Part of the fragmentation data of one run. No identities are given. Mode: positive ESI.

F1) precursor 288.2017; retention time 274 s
mz,intensity
147.0655,3
158.0594,3
159.0689,20
160.0737,3
162.0551,7
172.0761,5
175.0636,15
176.0683,3
184.0760,5
186.0863,7
188.0699,5
198.0931,5
286.1824,13
288.1980,100

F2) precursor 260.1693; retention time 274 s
mz,intensity
146.0607,4
147.0685,11
162.0598,3
174.0470,3
175.0638,39
176.0699,9
186.0601,8
188.0729,10
189.0746,3
258.1490,5
260.1659,100

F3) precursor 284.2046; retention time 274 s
mz,intensity
159.0687,72
162.0550,40
172.0783,27
175.0625,38
176.0718,23
183.0673,41
184.0757,84
185.0854,44
186.0579,69
188.0699,49
198.0916,100
212.1074,32
226.1255,29
284.2011,62

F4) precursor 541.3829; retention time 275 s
mz,intensity
270.1856,88
271.1917,15
272.2005,100
273.2056,18

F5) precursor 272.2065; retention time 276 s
mz,intensity
159.0692,25
160.0734,5
168.0806,3
172.0764,15
173.0803,3
184.0767,14
185.0830,8
186.0901,4
270.1869,14
272.2029,100

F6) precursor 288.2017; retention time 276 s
mz,intensity
146.0598,12
147.0695,10
158.0601,8
159.0687,100
160.0736,13
162.0564,33
172.0756,28
173.0836,9
175.0630,71
176.0694,12
186.0875,34
188.0707,20
270.1831,8
286.1810,31

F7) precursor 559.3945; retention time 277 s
mz,intensity
270.1861,27
271.1905,15
272.2010,100
273.2051,18
274.1851,4
286.1853,6
288.1949,86
289.1994,7
298.2065,5

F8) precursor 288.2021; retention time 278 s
mz,intensity
146.0599,2
147.0678,2
158.0595,3
159.0695,20
160.0710,3
162.0559,8
172.0762,6
173.0834,2
175.0640,12
176.0672,2
186.0894,9
188.0718,4
286.1829,6
288.1987,100

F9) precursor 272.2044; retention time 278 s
mz,intensity
159.0690,44
160.0750,13
168.0799,5
169.0834,3
172.0763,18
173.0861,9
175.0638,9
184.0759,27
185.0831,26
186.0771,3
188.0712,3
198.0881,3
270.1859,40
272.2011,100

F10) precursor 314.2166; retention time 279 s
mz,intensity
158.0582,22
159.0701,100
160.0742,19
162.0543,31
172.0769,60
175.0665,19
184.0758,41
185.0831,17
186.0925,19
188.0709,26
196.0750,15
198.0935,18
216.1003,16
296.1995,20

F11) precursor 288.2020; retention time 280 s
mz,intensity
146.0606,2
147.0691,2
158.0603,3
159.0692,22
160.0714,3
162.0560,8
172.0762,7
173.0833,1
175.0642,12
176.0684,2
186.0861,7
188.0720,5
286.1839,6
288.1982,100

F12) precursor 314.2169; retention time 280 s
mz,intensity
158.0617,10
159.0692,51
160.0764,10
162.0536,13
172.0761,22
175.0628,17
176.0707,7
184.0768,16
188.0720,16
196.0792,7
198.0934,14
216.1017,7
296.2041,7
314.2130,100

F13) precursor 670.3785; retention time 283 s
mz,intensity
85.0311,9
153.1286,17
169.0442,11
211.1290,31
315.1048,62
317.1205,12
331.1479,8
333.1249,10
346.1679,9
357.1920,12
381.2600,100
409.1893,12
527.3143,49
537.2158,10

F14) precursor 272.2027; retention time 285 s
mz,intensity
130.0643,9
159.0693,100
160.0730,24
168.0842,11
172.0726,49
173.0753,11
175.0600,36
184.0758,82
185.0820,54
186.0623,15
188.0717,13
216.0965,9
261.7185,9
270.1866,81

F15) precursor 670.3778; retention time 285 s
mz,intensity
169.0385,18
211.1322,24
246.0394,14
263.1027,18
286.1775,14
305.1357,14
313.1373,16
315.1089,27
333.1155,30
381.2562,100
409.1566,19
503.2401,27
527.3176,26
561.2896,15

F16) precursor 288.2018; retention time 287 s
mz,intensity
146.0608,4
147.0681,5
159.0667,2
174.0557,1
175.0644,25
176.0670,5
186.0552,10
187.0617,1
188.0715,11
189.0762,3
202.0870,2
286.1817,10
288.1976,100

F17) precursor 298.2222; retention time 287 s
mz,intensity
145.0528,2
158.0584,2
159.0686,28
160.0732,4
172.0759,32
173.0821,7
183.0700,1
184.0748,3
185.0846,2
186.0903,3
198.0901,2
200.1057,1
296.2015,7
298.2182,100

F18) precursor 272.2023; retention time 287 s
mz,intensity
146.0622,4
159.0692,30
172.0793,18
173.0835,3
174.0913,3
175.0627,19
184.0739,22
185.0794,21
186.0681,10
188.0905,3
200.1026,5
228.1503,3
270.1860,32
272.2000,100

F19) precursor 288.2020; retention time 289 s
mz,intensity
146.0612,3
147.0689,4
159.0688,1
175.0646,24
176.0672,4
186.0565,7
187.0605,1
188.0714,8
189.0773,2
202.0850,1
286.1832,8
288.1980,100

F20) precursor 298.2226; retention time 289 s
mz,intensity
158.0629,2
159.0682,29
160.0747,4
172.0765,29
173.0821,6
174.0811,1
184.0770,4
185.0890,2
186.0925,2
198.0917,2
296.2006,3
298.2184,100

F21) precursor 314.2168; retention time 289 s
mz,intensity
146.0602,10
159.0687,36
160.0732,8
162.0577,11
172.0764,20
174.0572,11
175.0623,20
176.0705,11
184.0764,17
186.0892,10
188.0710,15
198.0939,17
212.1074,8
314.2130,100

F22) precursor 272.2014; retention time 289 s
mz,intensity
147.0674,11
159.0702,23
160.0737,15
168.0808,7
172.0779,12
175.0645,12
184.0768,19
185.0795,17
186.0537,16
188.0722,11
198.1095,5
200.0736,15
270.1860,33
272.2016,100

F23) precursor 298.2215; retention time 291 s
mz,intensity
146.0628,4
159.0687,43
160.0708,8
172.0764,31
173.0793,10
174.0575,4
184.0780,12
185.0788,3
186.0945,5
198.0911,5
210.0901,4
211.0991,3
296.2066,16
298.2180,100

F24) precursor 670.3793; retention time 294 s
mz,intensity
85.0315,12
171.1393,27
185.0147,18
239.0955,19
263.0549,19
296.9422,13
315.1057,52
317.1328,18
331.1357,12
357.1955,16
381.2645,100
409.1750,27
503.2486,59
527.3248,43

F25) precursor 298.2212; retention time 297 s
mz,intensity
159.0682,36
160.0749,4
168.0787,4
172.0761,14
173.0831,3
184.0771,27
185.0852,13
186.0889,6
188.0688,2
198.0865,3
199.1015,2
200.0692,3
296.1998,5
298.2176,100

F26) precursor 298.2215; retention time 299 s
mz,intensity
159.0699,28
160.0744,3
168.0838,5
172.0758,12
173.0796,4
183.0742,2
184.0783,25
185.0835,17
186.0918,5
198.0919,2
199.1016,1
214.1246,2
296.2037,4
298.2190,100

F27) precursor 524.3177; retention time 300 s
mz,intensity
158.9963,13
169.0493,26
187.0504,11
193.1075,10
211.1322,69
287.1099,21
301.1525,12
331.1245,10
332.1534,10
357.1922,96
381.2640,100
394.1671,11
397.2228,10
409.1688,12

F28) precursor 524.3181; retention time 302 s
mz,intensity
83.0794,8
85.0312,9
87.0412,10
153.1282,11
193.1208,10
211.1333,41
299.2636,9
357.1913,100
379.2388,11
381.2627,82
382.2746,12
391.1605,18
409.1711,10
415.2292,11

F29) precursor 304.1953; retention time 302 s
mz,intensity
109.1246,7
159.0688,16
162.0539,13
173.0808,9
174.0540,15
175.0620,100
188.0741,11
189.0796,7
202.0854,20
214.0920,9
286.1779,14
301.2428,41
302.2168,42
304.1983,25

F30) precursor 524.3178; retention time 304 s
mz,intensity
85.0290,19
153.1267,15
169.0483,13
171.1418,18
175.0856,15
189.0212,10
211.1314,84
227.1028,10
317.1281,13
357.1902,41
381.2649,100
391.1606,12
410.1752,10
415.2457,13

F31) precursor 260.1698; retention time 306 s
mz,intensity
130.0644,8
146.0581,16
147.0636,17
162.0619,12
175.0632,100
176.0642,15
186.0534,18
187.1072,7
188.0705,16
189.0775,5
217.1004,6
228.1314,6
233.8761,9
258.1458,6

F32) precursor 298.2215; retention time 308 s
mz,intensity
158.0564,2
159.0689,21
160.0723,2
168.0830,4
172.0769,14
173.0839,1
184.0771,32
185.0836,24
186.0906,7
198.0920,3
298.2171,100

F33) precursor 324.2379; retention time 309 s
mz,intensity
146.0287,22
159.0670,21
160.0748,9
172.0693,50
173.0835,9
180.0494,10
184.0799,29
185.0848,17
186.0918,23
190.0331,34
198.0910,45
199.1014,11
200.1037,9
324.2333,100

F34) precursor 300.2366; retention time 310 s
mz,intensity
159.0688,22
160.0720,4
168.0831,2
172.0763,12
173.0829,3
184.0764,18
185.0824,12
186.0908,7
298.2184,53
300.2334,100

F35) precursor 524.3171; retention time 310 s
mz,intensity
101.0631,5
111.1314,5
153.1232,11
159.0014,4
169.0410,5
185.0546,6
211.1311,65
263.0793,5
331.1434,5
357.1894,38
358.1896,5
381.2612,100
391.1608,5
439.7563,7

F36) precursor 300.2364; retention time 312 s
mz,intensity
159.0699,20
160.0747,5
168.0818,3
172.0757,11
173.0835,2
184.0769,14
185.0838,10
186.0885,5
198.0934,2
298.2195,38
300.2340,100

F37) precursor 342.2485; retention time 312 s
mz,intensity
120.0381,8
158.0626,12
159.0684,13
184.0805,7
187.0490,6
198.0909,9
226.1244,8
228.1439,6
244.1340,8
314.1092,7
324.2305,12
325.2263,6
340.2337,11
342.2458,100

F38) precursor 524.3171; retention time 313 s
mz,intensity
85.0313,8
153.1273,19
169.0483,10
171.1384,8
187.0615,11
211.1325,61
263.1310,9
305.1312,7
349.1518,7
357.1886,100
381.2611,95
382.2587,8
409.1715,6
415.2209,7

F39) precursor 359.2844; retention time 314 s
mz,intensity
69.0714,6
83.0871,29
93.0697,13
95.0881,22
97.0683,12
107.0886,13
108.0886,7
109.0992,12
111.0957,8
129.0972,11
135.1196,28
153.1281,100
162.0542,7
171.1367,29

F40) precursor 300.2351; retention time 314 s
mz,intensity
159.0686,19
160.0723,3
162.9724,3
172.0727,25
175.0639,4
177.0395,4
184.0770,15
185.0850,5
186.0911,6
188.0703,3
241.0468,4
269.6987,5
298.2176,47
300.2310,100

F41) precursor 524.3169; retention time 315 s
mz,intensity
98.9788,8
153.1260,23
169.0494,9
171.1366,19
211.1336,72
212.1334,8
263.0434,14
263.1198,6
269.1023,6
305.1259,12
357.1863,81
358.1881,7
381.2611,100
415.2335,12

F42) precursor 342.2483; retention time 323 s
mz,intensity
159.0685,59
161.0738,12
170.0952,13
172.0769,38
175.0663,20
184.0756,10
185.0818,13
186.0912,12
200.1056,16
244.1342,10
324.2217,10
325.2337,14
340.2263,21
342.2479,100

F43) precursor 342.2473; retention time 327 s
mz,intensity
131.0694,15
158.0593,15
159.0678,100
160.0637,27
162.0692,16
172.0746,96
173.0847,22
175.0646,26
184.0761,26
198.0890,19
199.1008,31
244.1341,32
324.2339,38
325.2304,15

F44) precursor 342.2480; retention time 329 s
mz,intensity
158.0623,10
159.0710,25
160.0792,7
172.0765,10
173.0788,8
184.0792,8
186.0910,9
198.0862,15
212.0959,4
244.1438,5
254.1642,5
324.2343,16
325.2406,7
342.2440,100

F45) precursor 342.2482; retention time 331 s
mz,intensity
86.0923,38
159.0700,89
160.0719,35
172.0809,100
175.0584,65
184.0720,40
186.0849,42
188.0753,52
200.1120,46
202.0891,42
230.1190,35
240.1267,49
324.2344,55
340.2529,72

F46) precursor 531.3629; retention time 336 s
mz,intensity
83.0852,14
95.0871,14
97.0675,27
135.1167,21
136.1224,18
137.1267,14
153.1280,100
154.1363,32
161.1368,20
163.1490,58
171.1381,20
179.1430,13
181.1601,49
199.1687,23

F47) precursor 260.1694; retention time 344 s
mz,intensity
118.0700,5
146.0607,23
147.0697,10
148.0726,4
159.0659,9
160.0724,4
162.0461,10
175.0656,48
176.0687,9
186.0598,17
188.0730,20
189.0769,4
203.0967,4
260.1677,100

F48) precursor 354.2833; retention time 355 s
mz,intensity
95.0885,7
109.1112,6
129.1210,11
139.1515,10
156.1527,7
159.0673,9
172.0776,13
173.0703,10
184.0702,11
186.0941,7
254.1536,9
261.2650,8
352.2542,18
354.2787,100

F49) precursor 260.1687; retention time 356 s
mz,intensity
116.0560,4
146.0605,7
147.0661,19
148.0722,4
175.0628,44
176.1003,5
184.0790,4
186.0590,9
188.0726,14
189.0764,6
198.0981,7
216.9221,5
258.1566,5
260.1650,100

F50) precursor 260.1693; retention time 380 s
mz,intensity
118.0628,4
146.0625,14
147.0700,17
156.0812,4
158.0623,6
159.0693,6
175.0634,58
176.0671,8
177.0646,5
186.0589,13
188.0729,18
189.0765,5
258.1461,9
260.1659,100

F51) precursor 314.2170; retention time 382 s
mz,intensity
124.1154,22
147.1122,23
160.1125,27
174.0582,48
175.0634,100
184.0793,23
186.0558,57
188.0728,85
198.1013,19
200.0739,26
216.1064,19
296.2173,18
312.1801,28
312.3603,25

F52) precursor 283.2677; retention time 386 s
mz,intensity
95.0883,10
106.0569,10
146.0603,15
147.0655,8
151.1594,7
154.0570,8
175.0612,34
186.0551,100
188.0663,16
201.0760,13
212.0956,8
226.1140,8
244.1320,8
264.1370,10

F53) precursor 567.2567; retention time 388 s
mz,intensity
135.1212,5
164.1541,4
191.1682,5
207.0486,6
218.0973,5
248.2555,5
251.0439,5
265.2598,9
294.0597,100
295.0645,7
296.0783,8
311.3132,5
368.3522,15
523.2763,5

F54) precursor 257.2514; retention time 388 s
mz,intensity
82.0717,12
130.0645,14
146.0603,36
147.0706,21
155.0636,12
173.0840,17
174.0580,25
175.0639,100
176.0483,11
186.0540,88
187.0748,12
188.0699,12
200.1011,11
214.1243,12

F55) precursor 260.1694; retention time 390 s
mz,intensity
146.0622,12
147.0679,18
150.0728,4
158.0628,3
159.0683,7
175.0620,73
176.0687,10
186.0544,7
186.1160,4
187.0552,4
188.0720,17
202.0899,4
258.1499,12
260.1670,100

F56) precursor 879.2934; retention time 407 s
mz,intensity
172.1164,20
471.1050,100
472.1082,19
473.1002,52
474.1021,6

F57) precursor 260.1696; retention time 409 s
mz,intensity
130.0672,5
146.0623,16
147.0699,10
158.0781,7
159.0697,10
170.0613,6
172.0813,5
174.0576,5
175.0634,100
176.0732,14
186.0542,15
188.0745,17
189.0720,5
258.1465,7

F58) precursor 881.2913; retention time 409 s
mz,intensity
116.0560,14
172.1155,31
286.0355,9
471.1035,100
472.0979,13
473.1011,47
474.1015,23
475.0971,6
476.0940,7

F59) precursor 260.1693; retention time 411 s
mz,intensity
146.0608,5
147.0675,7
148.0721,3
159.0679,9
172.0872,5
175.0627,50
176.0650,8
187.0571,3
188.0684,7
189.0789,4
191.0182,4
199.0919,5
258.1423,8
260.1666,100

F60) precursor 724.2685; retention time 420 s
mz,intensity
223.0591,4
333.0316,6
360.0517,6
399.0862,5
415.1049,4
627.1849,4
667.2022,8
683.2369,68
684.2357,22
685.2345,27
685.4357,100
686.2367,10
686.4482,18
687.4662,4

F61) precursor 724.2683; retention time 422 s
mz,intensity
359.0435,7
360.0541,6
399.0787,6
415.1139,9
417.1130,7
493.1527,7
667.2028,11
668.1902,10
669.2054,9
683.2399,50
684.2454,14
685.2474,21
685.4441,100
686.4491,39

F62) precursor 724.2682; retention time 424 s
mz,intensity
333.0410,6
359.0499,11
361.0569,7
383.1401,6
415.1173,6
416.1195,7
667.2039,8
669.1901,6
683.2402,90
684.2429,20
685.2357,42
685.4411,100
686.2490,6
686.4453,23

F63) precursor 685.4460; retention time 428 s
mz,intensity
197.0466,62
260.1740,60
286.1667,54
288.2083,46
406.2924,44
496.2654,58
547.4909,37
552.3338,71
643.3009,100
644.3023,50

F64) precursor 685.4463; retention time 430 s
mz,intensity
168.0229,39
282.2342,53
299.1862,43
314.1988,65
341.3698,47
439.1944,61
440.2102,67
495.2681,39
552.3344,100
608.4023,49
617.4382,39
643.3230,59
664.1086,47
665.5220,41

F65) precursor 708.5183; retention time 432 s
mz,intensity
307.1087,16
384.1347,14
439.2026,62
440.2027,29
442.2032,16
495.2638,96
496.2630,33
551.3230,100
552.3239,23
607.3893,84
608.3815,34
663.4413,34
664.4479,24
665.4731,11

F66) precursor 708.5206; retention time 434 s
mz,intensity
220.9010,11
383.1425,11
439.2033,46
440.2051,18
495.2651,95
496.2666,24
551.3211,73
552.3277,29
565.5631,12
607.3885,100
608.3882,43
609.4006,13
663.4518,57
664.4456,29

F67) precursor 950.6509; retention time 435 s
mz,intensity
286.1808,100
287.1833,22
288.1973,89
289.1980,12

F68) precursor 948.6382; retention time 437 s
mz,intensity
286.1812,100
287.1833,21
288.1968,71
289.1982,10

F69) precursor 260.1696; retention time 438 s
mz,intensity
106.0631,2
117.0671,2
146.0590,9
147.0718,19
160.0713,2
175.0636,50
176.0673,10
186.0657,7
188.0706,8
189.0789,3
190.0849,2
215.1319,2
258.1490,3
260.1668,100

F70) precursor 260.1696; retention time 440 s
mz,intensity
130.0645,2
146.0621,7
147.0681,14
158.0623,4
159.0693,3
175.0646,53
176.0668,6
177.0720,4
186.0601,8
188.0748,10
189.0774,4
202.0970,2
258.1525,3
260.1660,100

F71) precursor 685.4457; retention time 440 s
mz,intensity
158.9691,4
168.0643,3
286.1745,6
287.1887,3
403.1257,3
415.1934,3
425.2543,3
514.1740,4
641.3275,3
644.2525,3
682.3668,3
683.2844,3
683.4297,3
685.4367,100

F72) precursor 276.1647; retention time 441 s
mz,intensity
146.0641,18
147.0656,16
174.0578,7
175.0658,100
176.0702,11
188.0699,15
189.0764,8
202.0927,9
203.0871,8
206.1781,7
214.1189,7
228.1026,7
249.1387,8
274.1830,46

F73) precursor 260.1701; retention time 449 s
mz,intensity
146.0584,9
147.0674,15
148.0779,4
175.0623,100
176.0681,13
186.0588,27
188.0724,23
202.0907,6
258.1551,8

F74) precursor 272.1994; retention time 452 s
mz,intensity
120.0440,8
159.0675,30
160.0751,6
172.0810,12
175.0651,32
184.0771,29
185.0832,27
186.0848,19
188.0686,9
202.0787,7
247.9212,8
258.1408,7
270.1867,35
272.2008,100

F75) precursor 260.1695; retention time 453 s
mz,intensity
130.0634,6
146.0574,15
147.0655,14
158.0600,6
172.0742,7
175.0628,100
176.0670,19
186.0589,21
187.0588,14
188.0709,23
189.0782,7
198.0934,5
202.0845,4
258.1482,12

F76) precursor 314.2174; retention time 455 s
mz,intensity
142.0687,5
146.0621,9
159.0757,6
174.0603,8
175.0650,27
186.0435,9
187.0593,7
188.0710,29
200.0640,5
212.1076,6
216.1055,6
242.1651,5
272.1628,9
314.2151,100

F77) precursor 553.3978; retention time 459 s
mz,intensity
263.1991,7
313.1810,100
314.1848,13
315.1795,7
550.6335,4

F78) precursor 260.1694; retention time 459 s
mz,intensity
130.0645,3
146.0590,9
147.0684,9
159.0697,3
160.0794,2
174.0573,3
175.0626,49
176.0677,9
186.0580,6
187.0565,2
188.0714,13
189.0741,6
258.1527,2
260.1656,100

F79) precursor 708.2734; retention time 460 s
mz,intensity
299.0219,5
317.0424,8
383.0843,7
399.0678,6
415.1042,5
433.1188,9
651.2029,13
653.2033,8
667.2355,100
668.2381,31
669.2306,41
670.2299,17
671.2159,6
685.2464,5

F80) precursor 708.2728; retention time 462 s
mz,intensity
299.0258,6
317.0405,9
333.0591,7
383.0860,6
433.1234,6
651.2026,16
652.2064,6
667.2391,100
667.7480,6
668.2404,31
668.7354,6
669.2343,49
670.2357,10
685.2435,8

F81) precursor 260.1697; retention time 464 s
mz,intensity
146.0609,18
147.0684,23
159.0666,10
172.0797,5
175.0647,100
176.0685,10
186.0621,12
188.0732,14
189.0777,15
258.1567,7

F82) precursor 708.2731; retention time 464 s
mz,intensity
299.0156,13
317.0374,8
383.0820,11
399.1034,9
415.1173,7
417.1151,8
433.1148,10
435.1271,11
651.2060,15
667.2385,100
668.2358,40
669.2370,42
670.2343,11
685.2621,11

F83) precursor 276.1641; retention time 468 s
mz,intensity
147.0677,34
157.0857,9
162.0615,9
169.9697,15
175.0631,100
176.0689,27
188.0724,21
190.0764,9
202.0796,23
203.0837,11
212.0117,16
213.0710,13
254.0719,10
274.1770,96

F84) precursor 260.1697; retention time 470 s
mz,intensity
146.0614,25
147.0698,30
159.0686,10
172.0789,6
175.0647,100
176.0658,14
186.0568,30
187.0608,6
188.0698,33
258.1503,14

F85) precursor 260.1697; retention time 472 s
mz,intensity
144.0346,4
146.0583,19
147.0668,36
158.0608,4
159.0678,13
175.0616,100
176.0639,19
184.0687,4
186.0552,33
187.0527,4
188.0709,23
189.0820,5
202.0847,7
258.1471,7

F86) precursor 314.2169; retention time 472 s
mz,intensity
142.0677,12
146.0540,22
147.0678,12
158.0608,13
159.0721,13
174.0537,21
175.0620,100
176.0632,12
188.0653,46
190.0751,12
198.0787,13
200.0717,14
228.1070,13
312.3457,13

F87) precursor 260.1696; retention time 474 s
mz,intensity
130.0708,8
146.0622,27
147.0655,33
148.0682,8
159.0668,18
160.0709,8
175.0631,100
176.0673,11
186.0579,24
187.0647,8
188.0719,35
189.0710,8
202.0816,8
258.1493,19

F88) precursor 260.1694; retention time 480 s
mz,intensity
118.0691,6
146.0594,11
147.0660,23
159.0692,11
162.0562,8
174.0487,12
175.0628,100
176.0665,15
186.0605,17
188.0723,21
189.0790,6
258.1507,11

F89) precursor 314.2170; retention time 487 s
mz,intensity
133.0551,11
147.0712,10
170.0955,7
175.0641,56
186.0528,23
188.0736,24
189.0772,7
198.0891,9
199.0749,7
202.0900,9
214.0825,8
225.0621,7
297.1293,8
314.2150,100

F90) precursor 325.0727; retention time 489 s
mz,intensity
129.0491,7
137.0061,7
141.1062,7
144.0460,14
146.0304,35
159.1061,6
159.1865,8
172.0442,64
172.1715,8
187.2321,8
190.0316,100
192.0333,14
202.0444,8
208.0407,16

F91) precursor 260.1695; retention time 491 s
mz,intensity
104.0534,2
133.0547,2
146.0637,9
147.0676,9
159.0678,8
172.0674,2
175.0632,40
176.0650,4
186.0561,7
188.0739,6
258.1499,5
260.1666,100

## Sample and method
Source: Pseudomonas aeruginosa
Mass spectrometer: microTOF LC
Study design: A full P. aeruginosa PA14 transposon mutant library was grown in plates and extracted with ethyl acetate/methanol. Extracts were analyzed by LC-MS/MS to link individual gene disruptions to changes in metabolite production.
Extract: ethyl acetate/methanol
Strain: PA14
Genotype: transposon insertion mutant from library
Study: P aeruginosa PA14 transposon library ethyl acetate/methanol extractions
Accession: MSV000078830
